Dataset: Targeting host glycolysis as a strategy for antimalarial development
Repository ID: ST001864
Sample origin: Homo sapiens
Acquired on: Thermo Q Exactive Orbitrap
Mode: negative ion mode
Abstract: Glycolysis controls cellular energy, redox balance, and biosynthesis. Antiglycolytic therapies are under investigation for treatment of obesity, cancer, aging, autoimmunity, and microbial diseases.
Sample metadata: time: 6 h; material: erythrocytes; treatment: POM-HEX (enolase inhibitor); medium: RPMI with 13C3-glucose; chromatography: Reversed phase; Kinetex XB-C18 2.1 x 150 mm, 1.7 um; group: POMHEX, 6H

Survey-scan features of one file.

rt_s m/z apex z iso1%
70 573.006 1.4e5 - -
70 134.044 1.4e5 - -
70 410.997 1.3e5 - -
70 386.858 1.3e5 - -
70 184.081 1.3e5 - -
70 404.958 1.3e5 - -
70 151.051 1.3e5 - -
70 136.050 1.3e5 - -
70 129.018 1.2e5 - -
70 378.955 1.2e5 - -
70 328.900 1.2e5 - -
70 379.011 1.2e5 - -
70 402.999 1.2e5 - -
70 159.028 1.2e5 - -
70 298.949 1.1e5 - -
70 337.054 1.1e5 - -
70 314.923 1.1e5 - -
70 482.932 1.1e5 - -
70 134.034 1.1e5 - -
70 200.053 1.1e5 - -
70 230.922 1.0e5 - -
70 267.072 1.0e5 - -
70 85.028 1.0e5 - -
70 270.082 1.0e5 - -
70 396.926 9.6e4 - -
70 450.985 9.4e4 - -
70 152.045 9.3e4 - -
70 304.855 9.3e4 - -
70 352.114 9.3e4 - -
70 412.900 8.9e4 - -
70 388.856 8.8e4 - -
70 484.930 8.8e4 - -
70 330.897 8.7e4 - -
70 492.906 8.6e4 - -
70 420.931 8.0e4 - -
70 243.038 8.0e4 - -
70 174.087 7.8e4 - -
70 240.080 7.8e4 - -
70 338.928 6.0e4 - -
70 156.026 5.6e4 - -
